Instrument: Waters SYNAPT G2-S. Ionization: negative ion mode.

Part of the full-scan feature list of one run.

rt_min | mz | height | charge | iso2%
10.43 | 908.495 | 6.4e2 | - | -
10.43 | 910.497 | 3.0e2 | - | -
10.43 | 921.526 | 2.6e2 | - | -
10.46 | 862.583 | 1.8e3 | 1 | -
10.46 | 874.593 | 8.8e2 | 1 | 20
10.46 | 920.531 | 5.0e2 | 1 | -
10.46 | 369.140 | 2.9e2 | - | -
10.46 | 547.006 | 2.4e2 | - | -
10.48 | 776.547 | 1.5e3 | - | -
10.48 | 905.558 | 5.7e2 | - | -
10.48 | 657.332 | 5.1e2 | 1 | -
10.48 | 936.495 | 4.4e2 | - | -
10.48 | 283.108 | 4.1e2 | - | -
10.48 | 385.159 | 3.6e2 | - | -
10.48 | 251.129 | 3.3e2 | - | -
10.48 | 248.103 | 3.2e2 | - | -
10.50 | 936.488 | 4.9e2 | - | -
10.50 | 114.933 | 2.7e2 | - | -
10.51 | 423.184 | 6.8e2 | 1 | -
10.51 | 595.281 | 5.5e2 | - | -
10.53 | 904.554 | 9.8e2 | - | -
10.55 | 117.928 | 4.1e2 | - | -
10.55 | 422.974 | 3.6e2 | - | -
10.55 | 909.501 | 3.6e2 | - | -
10.55 | 141.941 | 2.7e2 | - | -
10.57 | 777.551 | 7.3e2 | - | -
10.57 | 106.040 | 3.7e2 | - | -
10.57 | 141.939 | 3.6e2 | - | -
10.57 | 802.555 | 3.1e2 | 1 | -
10.58 | 206.966 | 3.1e2 | - | -
10.62 | 862.562 | 3.0e2 | - | -
10.62 | 839.581 | 3.0e2 | - | -
10.62 | 433.232 | 2.9e2 | - | -
10.65 | 283.261 | 1.1e3 | - | -
10.65 | 409.306 | 9.5e2 | - | -
10.65 | 381.191 | 7.5e2 | - | -
10.66 | 409.200 | 4.4e2 | - | -
10.66 | 556.998 | 3.8e2 | - | -
10.66 | 191.019 | 2.7e2 | - | -
10.66 | 333.004 | 2.5e2 | - | -
10.70 | 309.099 | 6.5e2 | - | -
10.70 | 437.214 | 3.7e2 | - | -
10.71 | 147.067 | 2.8e2 | - | -
10.73 | 228.978 | 3.1e2 | - | -
10.77 | 920.524 | 3.1e2 | 1 | -
10.77 | 839.579 | 2.5e2 | - | -
10.78 | 467.276 | 4.7e2 | - | -
10.78 | 109.933 | 4.7e2 | - | -
10.78 | 409.231 | 4.0e2 | - | -
10.80 | 145.051 | 3.1e2 | - | -
10.83 | 383.315 | 2.6e2 | - | -
10.85 | 333.132 | 1.4e3 | 1 | -
10.85 | 365.069 | 5.4e2 | - | -
10.85 | 437.203 | 4.6e2 | 1 | -
10.85 | 350.120 | 3.5e2 | - | -
10.85 | 353.139 | 2.7e2 | - | -
10.86 | 371.158 | 5.9e2 | - | -
10.86 | 311.168 | 4.3e2 | - | -
10.86 | 349.104 | 3.2e2 | - | -
10.86 | 405.062 | 2.9e2 | - | -
10.88 | 200.497 | 3.1e2 | - | -
10.91 | 356.157 | 2.5e2 | - | -
10.93 | 529.055 | 3.0e2 | - | -
10.97 | 348.999 | 3.1e2 | - | -
10.97 | 863.591 | 2.7e2 | - | -
10.97 | 121.029 | 2.4e2 | - | -
10.98 | 415.215 | 2.6e2 | - | -
11.01 | 838.579 | 7.1e2 | - | -
11.01 | 409.234 | 3.4e2 | - | -
11.03 | 341.139 | 3.0e2 | - | -
11.03 | 874.598 | 2.9e2 | - | -
11.05 | 597.297 | 2.7e2 | - | -
11.06 | 320.933 | 3.7e2 | - | -
11.10 | 353.198 | 3.2e2 | - | -
11.11 | 153.018 | 2.4e2 | - | -
11.13 | 200.986 | 4.6e2 | - | -
11.15 | 377.157 | 6.0e2 | - | -
11.19 | 279.161 | 2.8e3 | 1 | 6
11.19 | 422.976 | 5.2e2 | - | -
11.19 | 319.156 | 2.7e2 | - | -
11.25 | 772.516 | 3.0e2 | - | -
11.28 | 547.009 | 2.5e2 | - | -
11.28 | 180.955 | 2.4e2 | - | -
11.33 | 297.150 | 3.3e3 | 1 | 7
11.33 | 421.183 | 4.3e2 | - | -
11.35 | 595.285 | 3.3e2 | - | -
11.41 | 397.327 | 6.7e2 | 1 | -
11.41 | 106.040 | 3.9e2 | - | -
11.45 | 353.137 | 3.4e2 | - | -
11.46 | 838.577 | 3.5e2 | - | -
11.46 | 356.155 | 3.3e2 | - | -
11.46 | 327.123 | 2.6e2 | - | -
11.51 | 411.215 | 5.2e2 | - | -
11.51 | 248.958 | 2.7e2 | - | -
11.53 | 321.171 | 3.6e3 | 1 | 6
11.53 | 397.222 | 3.2e3 | 1 | 9
11.53 | 323.186 | 8.9e2 | 1 | -
11.53 | 505.176 | 2.5e2 | - | -
11.56 | 389.159 | 4.6e2 | - | -
11.58 | 361.163 | 1.1e3 | - | -
11.58 | 433.233 | 2.9e2 | - | -
11.58 | 348.999 | 2.8e2 | - | -
11.58 | 529.059 | 2.6e2 | - | -
11.59 | 489.208 | 5.9e2 | - | -
11.59 | 399.188 | 3.3e2 | - | -
11.61 | 381.170 | 2.7e2 | - | -
11.61 | 218.984 | 2.5e2 | - | -
11.65 | 441.247 | 1.5e3 | 1 | -
11.65 | 147.067 | 2.7e2 | - | -
11.70 | 485.273 | 9.7e2 | 1 | -
11.70 | 133.051 | 2.9e2 | - | -
11.76 | 189.038 | 8.7e2 | - | -
11.76 | 529.298 | 6.5e2 | 1 | 25
11.76 | 416.225 | 2.6e2 | - | -
11.79 | 367.212 | 7.7e2 | 1 | -
11.79 | 313.171 | 3.8e2 | - | -
11.79 | 776.486 | 2.7e2 | - | -
11.79 | 183.010 | 2.5e2 | - | -
11.81 | 837.565 | 3.9e2 | - | -
11.81 | 339.196 | 3.4e2 | - | -
11.81 | 773.520 | 2.7e2 | - | -
11.81 | 573.320 | 2.6e2 | - | -
11.83 | 207.993 | 4.9e2 | - | -
11.85 | 131.036 | 4.0e2 | - | -
11.85 | 353.140 | 2.6e2 | - | -
11.86 | 379.151 | 6.0e2 | - | -
11.86 | 200.497 | 4.3e2 | - | -
11.86 | 200.992 | 4.1e2 | - | -
11.86 | 640.614 | 2.6e2 | 1 | -
11.90 | 218.011 | 2.8e2 | - | -
11.93 | 312.169 | 1.9e3 | - | -
11.93 | 313.162 | 7.8e2 | - | -
11.93 | 411.236 | 3.7e2 | - | -
11.93 | 187.096 | 3.1e2 | - | -
11.93 | 180.971 | 2.8e2 | - | -
11.93 | 144.923 | 2.5e2 | - | -
11.96 | 441.244 | 4.2e2 | - | -
11.99 | 279.163 | 2.9e2 | - | -
12.01 | 336.906 | 2.5e2 | - | -
12.03 | 411.239 | 2.5e2 | - | -
12.03 | 405.187 | 2.5e2 | - | -
12.05 | 307.192 | 1.1e3 | - | -
12.06 | 153.018 | 2.5e2 | - | -
12.08 | 379.151 | 3.0e2 | - | -
12.13 | 193.086 | 2.5e2 | - | -
12.14 | 455.263 | 3.4e2 | - | -
12.14 | 296.944 | 2.9e2 | - | -
12.16 | 415.220 | 1.1e3 | - | -
12.18 | 183.950 | 3.3e2 | - | -
12.18 | 191.949 | 3.1e2 | - | -
12.18 | 595.276 | 2.6e2 | - | -
12.19 | 306.913 | 2.4e2 | - | -
12.21 | 383.184 | 4.2e2 | - | -
12.23 | 309.172 | 6.5e2 | - | -
12.26 | 228.977 | 3.0e2 | - | -
12.26 | 172.062 | 2.7e2 | - | -
12.26 | 433.230 | 2.5e2 | - | -
12.29 | 381.227 | 2.8e3 | 1 | -
12.29 | 416.225 | 4.4e2 | - | -
12.29 | 248.958 | 3.4e2 | - | -
12.39 | 322.044 | 2.8e2 | - | -
12.39 | 441.246 | 2.6e2 | - | -
12.41 | 393.167 | 6.6e2 | - | -
12.47 | 439.957 | 3.5e2 | - | -
12.51 | 337.203 | 3.2e2 | - | -
12.54 | 425.253 | 1.0e3 | 1 | -
12.54 | 425.356 | 7.3e2 | - | -
12.54 | 322.046 | 4.1e2 | - | -
12.56 | 351.217 | 4.6e2 | - | -
12.58 | 321.207 | 1.8e3 | 1 | -
12.58 | 327.188 | 3.5e2 | - | -
12.63 | 383.185 | 4.2e2 | - | -
12.63 | 469.279 | 3.3e2 | - | -
12.63 | 133.051 | 2.5e2 | - | -
12.63 | 836.558 | 2.5e2 | - | -
12.66 | 349.000 | 3.8e2 | - | -
12.66 | 279.161 | 3.0e2 | - | -
12.67 | 230.993 | 2.6e2 | - | -
12.69 | 214.999 | 3.1e2 | - | -
12.71 | 215.001 | 2.4e2 | - | -
12.71 | 209.078 | 2.4e2 | - | -
12.74 | 469.275 | 4.0e2 | - | -
12.74 | 362.232 | 3.5e2 | - | -
12.76 | 349.202 | 4.1e2 | - | -
12.76 | 424.974 | 3.1e2 | - | -
12.79 | 183.003 | 2.7e2 | - | -
12.79 | 377.063 | 2.5e2 | - | -
12.84 | 130.040 | 6.5e2 | - | -
12.84 | 205.011 | 3.9e2 | - | -
12.84 | 147.066 | 3.2e2 | - | -
12.84 | 356.156 | 3.0e2 | - | -
12.87 | 106.040 | 4.2e2 | - | -
12.89 | 157.051 | 2.9e2 | - | -
12.89 | 513.302 | 2.8e2 | - | -
12.89 | 466.906 | 2.8e2 | - | -
12.94 | 353.028 | 4.5e2 | 1 | -
12.96 | 322.046 | 3.4e2 | - | -
12.96 | 336.025 | 3.2e2 | - | -
12.98 | 415.215 | 2.5e2 | - | -
12.99 | 165.999 | 4.4e2 | - | -
13.04 | 200.984 | 3.9e2 | - | -
13.06 | 120.056 | 3.7e2 | - | -
13.07 | 208.493 | 3.3e2 | - | -
13.11 | 365.232 | 4.5e2 | 1 | -
13.11 | 481.419 | 3.0e2 | 1 | -
13.13 | 145.051 | 2.8e2 | - | -
13.18 | 383.182 | 3.2e2 | - | -
13.22 | 353.138 | 3.3e2 | - | -
13.24 | 168.002 | 3.4e2 | - | -
13.24 | 483.259 | 2.8e2 | - | -
13.24 | 218.983 | 2.6e2 | - | -
13.26 | 339.196 | 3.4e3 | 1 | -
13.27 | 483.266 | 8.2e2 | 1 | -
13.29 | 168.988 | 6.4e2 | - | -
13.29 | 391.219 | 3.8e2 | - | -
13.29 | 184.009 | 3.7e2 | - | -
13.31 | 470.939 | 4.2e3 | - | -
13.31 | 335.019 | 4.1e3 | - | -
13.31 | 268.035 | 3.8e3 | - | -
13.31 | 252.040 | 3.5e3 | - | -
13.31 | 215.000 | 3.1e3 | - | -
13.31 | 231.013 | 3.1e3 | 2 | -
13.31 | 352.021 | 2.9e3 | - | -
13.31 | 269.042 | 2.8e3 | - | -
13.31 | 206.984 | 2.8e3 | - | -
13.31 | 258.989 | 2.7e3 | - | -
13.31 | 228.008 | 2.5e3 | - | -
13.31 | 176.012 | 2.5e3 | - | -
13.31 | 208.990 | 2.4e3 | - | -
13.31 | 412.959 | 2.3e3 | - | -
13.31 | 253.047 | 2.3e3 | 1 | -
13.31 | 167.007 | 2.1e3 | - | -
13.31 | 322.890 | 2.1e3 | - | -
13.31 | 121.029 | 1.9e3 | - | -
13.31 | 168.014 | 1.6e3 | - | -
13.31 | 369.024 | 1.5e3 | - | -
13.31 | 201.992 | 1.5e3 | - | -
13.31 | 466.909 | 1.4e3 | - | -
13.31 | 116.928 | 1.4e3 | - | -
13.31 | 436.955 | 1.3e3 | - | -
13.31 | 450.913 | 1.3e3 | - | -
13.31 | 222.979 | 1.1e3 | - | -
13.31 | 175.004 | 1.1e3 | - | -
13.31 | 183.001 | 1.1e3 | - | -
13.31 | 450.934 | 1.1e3 | - | -
13.31 | 343.021 | 1.1e3 | - | -
13.31 | 179.881 | 1.1e3 | - | -
13.31 | 452.929 | 1.0e3 | - | -
13.31 | 440.968 | 1.0e3 | - | -
13.31 | 525.027 | 9.7e2 | 1 | -
13.31 | 529.057 | 9.6e2 | - | -
13.31 | 452.986 | 9.6e2 | - | -
13.31 | 479.002 | 9.0e2 | - | -
13.31 | 280.971 | 8.5e2 | - | -
13.31 | 214.980 | 8.3e2 | - | -
13.31 | 135.970 | 7.9e2 | - | -
13.31 | 236.005 | 7.8e2 | - | -
13.31 | 472.937 | 7.7e2 | - | -
13.31 | 119.049 | 7.5e2 | - | -
13.31 | 395.003 | 7.3e2 | - | -
13.31 | 137.023 | 7.3e2 | - | -
13.31 | 541.018 | 6.9e2 | - | -
13.31 | 188.985 | 6.5e2 | - | -
13.31 | 456.963 | 6.5e2 | - | -
13.31 | 139.039 | 6.3e2 | - | -
13.31 | 224.000 | 6.1e2 | - | -
13.31 | 203.972 | 5.5e2 | - | -
13.31 | 244.003 | 5.3e2 | - | -
13.31 | 166.997 | 4.6e2 | - | -
13.31 | 218.011 | 4.4e2 | - | -
13.31 | 539.041 | 3.3e2 | - | -
13.31 | 223.988 | 3.0e2 | - | -
13.31 | 223.039 | 3.0e2 | - | -
13.31 | 370.955 | 2.8e2 | - | -
13.31 | 232.975 | 2.5e2 | - | -
13.33 | 283.985 | 6.7e2 | - | -
13.33 | 204.028 | 6.4e2 | - | -
13.33 | 228.978 | 6.1e2 | - | -
13.33 | 308.913 | 5.9e2 | - | -
13.33 | 305.966 | 4.7e2 | - | -
13.33 | 296.944 | 4.4e2 | - | -
13.33 | 129.975 | 2.8e2 | - | -
13.34 | 595.279 | 1.6e3 | 1 | -
13.34 | 571.279 | 7.4e2 | - | -
13.34 | 171.956 | 4.9e2 | - | -
13.34 | 151.011 | 4.6e2 | - | -
13.34 | 433.230 | 4.1e2 | - | -
13.39 | 322.883 | 2.4e3 | - | -
13.39 | 232.889 | 1.4e3 | - | -
13.39 | 146.960 | 1.3e3 | - | -
13.39 | 288.933 | 7.3e2 | - | -
13.41 | 130.965 | 4.0e3 | - | -
13.41 | 956.441 | 3.8e2 | - | -
13.41 | 178.948 | 2.6e2 | - | -
13.42 | 500.718 | 3.4e2 | - | -
13.42 | 212.981 | 3.2e2 | - | -
13.44 | 953.421 | 5.0e2 | 1 | -
13.46 | 499.210 | 5.9e2 | - | -
13.46 | 164.927 | 5.7e2 | - | -
13.46 | 955.444 | 4.3e2 | - | -
13.47 | 955.432 | 6.6e2 | - | -
13.47 | 500.218 | 3.5e2 | - | -
13.49 | 116.928 | 8.6e2 | - | -
13.49 | 529.055 | 5.6e2 | - | -
13.49 | 294.880 | 3.2e2 | - | -
13.49 | 348.997 | 2.5e2 | - | -
13.51 | 200.993 | 9.2e2 | - | -
13.51 | 160.017 | 4.3e2 | - | -
13.53 | 321.040 | 2.0e3 | - | -
13.53 | 422.976 | 1.2e3 | - | -
13.53 | 337.035 | 8.7e2 | - | -
13.53 | 207.993 | 8.4e2 | 2 | -
13.53 | 218.995 | 7.7e2 | - | -
13.53 | 400.995 | 7.0e2 | - | -
13.53 | 320.033 | 6.3e2 | - | -
13.53 | 205.976 | 6.3e2 | - | -
13.53 | 199.006 | 4.2e2 | - | -
13.53 | 215.000 | 4.1e2 | - | -
13.53 | 383.075 | 3.5e2 | - | -
13.53 | 313.058 | 2.9e2 | - | -
13.53 | 269.043 | 2.6e2 | - | -
13.53 | 283.984 | 2.5e2 | - | -
13.54 | 204.979 | 6.5e2 | - | -
13.54 | 200.997 | 6.2e2 | - | -
13.54 | 248.897 | 5.8e2 | - | -
13.54 | 170.883 | 4.7e2 | - | -
13.57 | 186.855 | 8.0e2 | - | -
13.57 | 160.841 | 7.9e2 | - | -
13.57 | 162.838 | 7.7e2 | - | -
13.57 | 173.996 | 5.0e2 | - | -
13.57 | 188.853 | 3.5e2 | - | -
13.57 | 164.835 | 2.7e2 | - | -
13.59 | 180.922 | 6.1e2 | - | -
13.59 | 210.894 | 4.7e2 | - | -
13.59 | 136.922 | 3.7e2 | - | -
13.59 | 316.811 | 2.4e2 | - | -
13.61 | 240.908 | 3.7e2 | - | -
13.61 | 276.893 | 3.1e2 | - | -
13.61 | 272.822 | 2.9e2 | - | -
13.62 | 411.973 | 1.2e3 | 1 | -
13.62 | 150.915 | 6.5e2 | - | -
13.62 | 180.899 | 2.5e2 | - | -
13.64 | 320.883 | 1.0e3 | - | -
13.64 | 228.978 | 1.0e3 | - | -
13.64 | 228.954 | 3.9e2 | - | -
13.64 | 466.811 | 3.1e2 | - | -
13.64 | 294.827 | 2.9e2 | - | -
13.64 | 408.814 | 2.7e2 | - | -
13.66 | 190.927 | 2.1e3 | - | -
13.66 | 326.839 | 9.4e2 | - | -
13.66 | 282.851 | 5.2e2 | - | -
13.67 | 146.938 | 1.8e3 | - | -
13.67 | 102.948 | 1.0e3 | - | -
13.67 | 334.860 | 2.9e2 | - | -
13.67 | 167.892 | 2.5e2 | - | -
13.69 | 298.823 | 9.4e2 | - | -
13.69 | 194.904 | 7.4e2 | - | -
13.69 | 230.976 | 4.9e2 | - | -
13.69 | 631.174 | 3.2e2 | - | -
13.69 | 344.809 | 2.5e2 | - | -
13.71 | 336.855 | 1.0e3 | - | -
13.71 | 262.856 | 5.9e2 | - | -
13.71 | 307.853 | 3.0e2 | - | -
13.71 | 180.972 | 2.7e2 | - | -
13.71 | 254.834 | 2.6e2 | - | -
13.73 | 196.883 | 2.9e3 | - | -
13.73 | 340.832 | 6.3e2 | - | -
13.73 | 562.682 | 3.2e2 | - | -
13.73 | 484.739 | 2.8e2 | - | -
13.73 | 194.888 | 2.7e2 | - | -
13.76 | 342.811 | 1.7e3 | 1 | 16
13.76 | 348.768 | 1.1e3 | - | -
13.76 | 416.753 | 6.2e2 | - | -
13.76 | 400.729 | 6.1e2 | - | -
13.76 | 494.698 | 3.3e2 | - | -
13.76 | 263.863 | 3.1e2 | - | -
13.76 | 346.773 | 3.1e2 | - | -
13.76 | 166.909 | 2.7e2 | - | -
13.76 | 313.810 | 2.5e2 | - | -
13.76 | 478.723 | 2.5e2 | - | -
13.77 | 154.892 | 7.1e2 | - | -
13.77 | 346.788 | 3.6e2 | - | -
13.77 | 340.815 | 3.3e2 | - | -
13.77 | 193.884 | 2.9e2 | - | -
13.77 | 235.924 | 2.7e2 | - | -
13.79 | 332.796 | 7.1e2 | - | -
13.79 | 286.800 | 4.6e2 | - | -
13.79 | 234.910 | 4.2e2 | - | -
13.79 | 320.774 | 4.1e2 | - | -
13.79 | 170.891 | 4.0e2 | - | -
13.79 | 304.779 | 3.4e2 | - | -
13.81 | 168.889 | 3.0e3 | - | -
13.81 | 264.870 | 5.6e2 | - | -
13.81 | 150.898 | 4.5e2 | - | -
13.81 | 170.888 | 4.3e2 | - | -
13.81 | 490.699 | 2.8e2 | - | -
13.82 | 246.867 | 2.4e2 | - | -
13.86 | 270.827 | 2.8e3 | - | -
13.86 | 250.843 | 6.6e2 | - | -
13.86 | 145.930 | 6.3e2 | - | -
